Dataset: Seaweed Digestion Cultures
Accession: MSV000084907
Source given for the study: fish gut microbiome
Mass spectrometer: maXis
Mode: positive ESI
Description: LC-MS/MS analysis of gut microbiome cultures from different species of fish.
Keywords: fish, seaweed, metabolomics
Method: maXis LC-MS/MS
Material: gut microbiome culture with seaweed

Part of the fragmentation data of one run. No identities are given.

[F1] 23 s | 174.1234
84.959	5
86.006	18
87.044	5
90.904	6
113.017	100
114.022	7
115.013	7
127.033	15
132.043	2
155.026	10
174.125	4

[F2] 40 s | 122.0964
77.039	74
78.042	6
79.055	57
80.059	5
95.049	39
96.053	5
103.054	100
104.058	19
105.045	47
105.070	97
106.075	19

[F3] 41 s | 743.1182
105.070	17
122.096	15
540.005	3
622.029	100
623.029	16
624.030	2

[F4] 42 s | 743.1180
105.070	16
122.096	16
123.100	2
540.005	3
622.029	100
623.031	14

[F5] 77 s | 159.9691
115.054	21
117.068	18
128.050	5
129.057	4
143.072	35
144.081	100
145.067	5
145.084	4
155.060	13

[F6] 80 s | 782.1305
143.074	3
144.081	100
145.083	8
161.107	23
622.031	20

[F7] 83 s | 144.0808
90.048	13
91.053	32
103.056	15
104.008	8
115.054	88
116.061	16
117.070	75
127.055	16
128.050	21
129.061	12
142.065	19
144.080	100

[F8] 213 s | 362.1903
89.062	36
133.085	28
359.676	33
362.190	100

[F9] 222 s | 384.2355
80.948	5
156.139	25
157.145	6
178.120	21
180.103	22
181.105	6
183.149	37
184.153	6
205.131	100
206.133	7

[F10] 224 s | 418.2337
114.055	7
126.055	5
136.111	4
146.095	12
160.112	11
166.085	10
168.101	4
180.102	28
181.105	4
188.143	4
194.117	16
206.117	38
207.123	4
219.125	9
220.133	89
221.135	10
230.117	6
232.133	42
233.134	9
247.143	4
248.128	7
249.159	19
258.112	4
275.137	5
276.123	18
277.124	4
293.149	100
294.153	16

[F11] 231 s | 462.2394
144.081	25
158.059	3
164.073	4
166.086	11
172.076	4
177.079	17
178.082	5
180.103	3
195.086	9
218.118	12
305.127	4
307.147	5
320.152	10
336.102	5
338.162	100
339.165	32
462.239	10

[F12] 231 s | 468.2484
188.020	6
271.141	4
285.159	18
343.165	11
344.173	100
345.175	19
468.252	10

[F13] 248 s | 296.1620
83.085	8
110.060	21
120.080	6
121.090	10
123.040	6
124.076	30
125.083	27
126.091	24
136.076	18
137.080	7
137.099	5
152.070	8
164.071	25
166.082	7
180.102	8
190.846	6
210.115	5
211.125	25
212.128	18
224.129	7
225.137	26
269.129	16
270.138	23
271.143	22
283.140	10
284.150	12
285.158	100
286.161	15

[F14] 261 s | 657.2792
180.103	6
285.124	7
303.164	7
305.103	5
329.148	6
343.167	6
345.181	15
346.186	6
365.102	8
464.222	5
466.233	30
467.248	11
468.246	13
469.253	7
470.264	27
471.268	25
532.198	20
533.201	9
534.196	6
591.316	38
592.314	12
593.324	10
655.257	10
657.278	100

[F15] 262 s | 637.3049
343.165	100
344.167	19
345.174	3
464.219	4
466.235	6
467.239	4
468.243	2
512.217	2
637.305	14

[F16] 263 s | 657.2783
88.075	9
303.170	5
329.158	5
330.157	5
343.166	28
344.168	26
345.180	9
365.144	10
438.204	19
439.208	8
440.219	5
450.202	27
464.214	17
465.224	45
466.232	77
467.238	45
468.248	39
469.249	11
470.264	7
530.179	80
531.182	44
532.187	19
533.183	7
589.304	16
590.307	6
591.321	7
655.264	100
657.272	24

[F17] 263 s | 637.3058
343.165	100
344.171	42
345.174	6
464.220	3
465.225	2
466.232	5
467.238	4
469.257	5
591.320	2
637.305	13

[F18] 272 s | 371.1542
80.948	2
82.944	2
123.081	3
133.088	100
134.093	10
135.088	2
136.073	2
164.081	2
164.106	33
165.080	5
165.113	4
192.110	2

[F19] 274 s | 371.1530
80.947	7
133.088	100
134.091	19
164.105	34
165.078	11

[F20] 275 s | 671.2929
343.165	41
344.173	100
345.176	18
346.176	3
466.236	3
467.239	4
469.257	45
470.260	13
591.321	5
671.292	15

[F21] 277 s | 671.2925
343.166	100
344.172	58
345.174	9
429.170	3
465.228	3
466.238	4
467.241	19
468.252	5
469.258	19
470.257	10
591.308	4
669.274	11
671.298	7

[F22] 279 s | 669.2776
343.165	100
344.170	30
345.175	6
445.159	2
465.226	4
466.233	8
467.240	15
468.246	5
469.258	12
470.257	2
592.320	5
622.033	12
669.279	11

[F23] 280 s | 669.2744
123.040	7
343.165	100
344.170	30
345.174	6
358.147	6
429.171	5
465.217	6
466.231	52
467.241	29
468.246	5
469.259	16
590.310	20
591.315	19
592.328	18
622.031	29
623.036	6
669.278	5

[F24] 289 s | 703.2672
271.152	3
299.134	4
300.188	4
306.760	4
325.154	7
343.165	86
344.172	100
345.177	23
346.180	3
409.217	3
415.191	3
464.218	3
466.236	12
467.237	7
469.257	46
470.262	19
578.168	5
591.319	14
592.315	7
622.027	4
701.255	5
703.262	20

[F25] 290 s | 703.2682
123.043	3
164.079	2
209.077	2
343.165	47
344.171	100
345.177	19
451.242	2
464.221	2
465.216	3
466.231	8
467.236	2
468.253	3
469.257	51
470.264	16
578.175	3
589.291	3
591.321	10
592.317	4
644.016	2
701.252	3
703.262	18

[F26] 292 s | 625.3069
393.971	2
413.975	2
475.993	2
477.991	4
540.006	12
541.010	2
558.019	4
622.029	100
623.032	26

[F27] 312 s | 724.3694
150.096	5
169.046	5
256.821	6
258.818	5
275.179	5
291.121	5
308.768	5
456.188	6
472.179	6
474.201	10
475.208	5
541.287	15
581.278	5
583.285	5
597.271	11
599.288	100
600.294	49
601.297	23
602.311	5
690.368	5
708.376	5

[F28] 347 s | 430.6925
80.949	6
82.947	4
83.048	3
91.054	3
105.069	3
107.086	23
108.092	4
111.044	4
119.085	100
120.088	13
129.055	5
133.065	4
135.080	78
136.083	12
140.903	3
147.066	5
281.137	4

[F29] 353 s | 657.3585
123.041	5
181.081	4
195.102	2
308.757	4
311.123	3
368.727	2
427.303	2
471.330	2
499.191	3
515.353	10
516.362	6
559.392	2
577.393	46
578.394	16
579.407	3
639.335	4
640.355	3
657.358	100

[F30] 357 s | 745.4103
123.040	5
195.095	5
368.711	4
428.697	4
665.450	39
666.448	7
727.395	9
728.404	6
745.412	100

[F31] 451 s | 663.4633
137.056	6
140.902	6
181.079	7
196.863	23
197.079	6
198.861	6
254.824	18
256.821	26
312.783	7
367.170	6
663.469	100

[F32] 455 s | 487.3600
80.948	5
123.039	2
132.988	1
138.908	3
196.865	3
198.865	1
209.076	2
211.093	1
254.823	1
256.818	1
263.045	7
305.164	1
319.108	14
320.109	1
375.171	14
376.176	6
393.185	1
431.241	4
487.360	100

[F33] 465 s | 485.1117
80.947	7
123.042	9
137.059	6
138.907	5
139.077	8
209.075	7
237.109	9
254.823	5
485.111	100

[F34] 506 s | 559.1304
80.948	1
123.042	2
148.088	1
181.083	1
193.085	1
195.098	1
197.077	1
198.864	2
200.858	1
209.079	1
219.137	1
224.067	1
256.819	2
282.052	1
283.044	1
309.167	1
356.066	1
357.069	3
358.068	1
483.219	1
557.415	1
559.131	100

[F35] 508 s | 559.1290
123.041	15
179.106	5
181.084	7
197.077	12
198.860	7
209.076	9
211.097	6
223.095	6
237.108	7
256.817	6
260.817	6
556.357	5
559.130	100

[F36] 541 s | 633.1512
80.949	2
123.043	2
132.989	1
137.058	1
179.066	1
181.083	1
193.084	1
196.868	1
197.078	2
198.860	1
209.079	1
223.063	1
223.094	1
224.064	1
235.127	1
242.849	1
244.847	1
254.820	1
256.818	1
277.179	1
285.008	1
299.059	1
301.061	1
357.070	1
358.070	1
361.036	1
631.339	1
633.151	100

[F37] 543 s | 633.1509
123.043	5
137.056	3
161.022	4
165.053	3
179.066	4
181.085	3
193.079	3
195.099	4
197.077	3
216.924	3
237.103	4
242.848	5
251.127	4
253.105	2
285.008	3
300.807	3
311.142	3
335.189	3
351.177	3
417.332	2
630.510	4
631.495	3
633.149	100

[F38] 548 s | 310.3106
95.085	57
97.066	70
102.094	58
116.107	87
119.087	48
135.116	55
139.113	44
163.111	40
179.067	61
181.082	68
196.863	56
237.111	84
251.123	100
253.143	60
310.309	53

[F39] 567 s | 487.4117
80.949	17
123.043	15
137.055	9
139.034	7
179.067	7
181.083	6
184.887	11
196.864	11
197.079	5
198.857	8
211.095	10
237.109	14
254.821	7
267.120	7
319.150	5
375.210	6
485.233	8
485.392	29
487.411	100

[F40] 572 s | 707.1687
83.062	1
123.043	2
137.058	2
151.149	1
177.088	3
181.081	2
193.084	1
195.099	2
196.861	1
197.076	4
209.079	2
211.095	1
221.115	3
223.061	1
226.952	2
237.109	2
253.101	2
254.821	2
255.115	2
256.816	2
295.154	2
311.147	1
343.013	2
355.082	2
407.203	1
705.460	2
705.513	1
707.169	100

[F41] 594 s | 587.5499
80.949	1
121.063	1
123.040	7
137.056	6
165.053	2
177.085	2
179.069	2
179.104	2
181.083	4
193.084	2
195.098	3
197.076	3
200.951	2
209.077	3
221.114	2
223.096	2
237.110	4
249.110	2
253.107	3
265.105	2
295.154	2
311.147	2
381.188	2
415.191	1
529.459	6
530.462	2
585.481	10
587.550	100

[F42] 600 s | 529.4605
80.949	4
123.040	13
125.020	3
137.057	8
165.050	3
165.086	3
166.056	3
175.037	3
181.082	6
193.085	8
195.098	5
197.078	11
198.864	4
209.078	7
211.092	6
223.094	3
237.111	4
251.125	3
259.131	3
265.106	3
267.121	3
273.147	3
283.116	3
307.156	3
357.152	3
527.262	4
527.439	14
529.458	100

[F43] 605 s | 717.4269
80.948	10
123.040	19
137.056	19
179.067	12
179.105	11
181.083	25
193.082	11
197.081	17
198.862	12
209.079	19
216.925	11
223.095	15
237.106	11
256.818	20
323.145	14
325.153	14
497.283	33
498.278	10
669.401	52
670.413	100
671.418	37
672.418	11
687.432	10
702.398	28
703.418	13
715.384	11
715.591	28
717.433	36

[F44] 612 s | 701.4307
123.041	44
137.057	13
179.067	16
181.085	27
193.085	12
197.076	17
209.079	15
211.093	11
235.133	14
237.108	14
253.103	18
254.822	13
283.111	12
295.152	11
311.145	20
312.148	10
321.163	10
323.149	14
325.162	14
381.184	11
385.185	11
671.389	10
698.482	24
698.992	22
699.370	14
699.484	24
699.569	25
701.427	100

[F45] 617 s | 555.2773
123.041	100
124.047	20
137.056	63
163.074	20
165.052	21
177.087	28
179.065	27
181.081	29
193.085	49
197.076	25
209.079	48
211.094	17
221.116	22
223.093	36
235.091	15
235.129	26
237.109	76
238.111	19
251.126	29
253.104	31
279.120	19
279.155	16
295.150	33
311.148	35
323.148	27
553.285	51
553.456	14
555.276	39

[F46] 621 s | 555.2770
123.041	100
137.057	36
163.073	41
164.080	31
179.067	46
179.103	39
181.081	49
193.084	59
195.101	57
197.078	75
205.083	48
209.078	93
223.094	43
235.129	58
237.111	88
249.111	45
251.126	77
253.103	46
265.101	40
267.124	51
293.134	32
295.152	60
307.147	40
309.128	36
311.147	39
552.631	35
553.281	61
555.279	45

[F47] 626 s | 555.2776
121.062	38
123.041	87
137.057	50
163.072	26
177.087	42
179.069	35
181.084	51
193.083	46
195.098	43
196.867	31
197.077	36
205.080	25
209.078	58
223.094	39
235.129	53
237.109	100
251.126	86
253.107	53
253.144	31
255.121	30
283.118	30
295.150	30
309.132	40
309.166	25
311.146	49
381.189	26
553.282	100
555.283	35

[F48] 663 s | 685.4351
121.063	6
123.041	13
137.058	5
175.034	5
181.083	12
193.083	8
195.098	6
197.078	13
208.892	5
209.077	9
216.924	15
218.921	7
221.116	5
226.952	11
237.109	10
238.113	5
249.109	8
253.106	8
267.117	7
295.147	6
307.153	6
309.171	7
311.142	7
381.192	8
627.581	6
683.351	8
683.628	15
685.436	100

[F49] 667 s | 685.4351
123.041	12
137.056	8
158.965	5
164.077	8
181.084	10
193.084	4
195.099	7
197.076	10
209.079	5
216.924	15
218.919	7
221.115	7
223.094	8
226.949	11
237.110	17
251.124	6
253.104	6
253.142	4
267.122	4
295.150	8
307.154	7
311.146	8
323.148	5
367.173	5
683.332	5
683.569	6
683.632	18
685.437	100

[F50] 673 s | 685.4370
685.437	100

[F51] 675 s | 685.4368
685.436	100
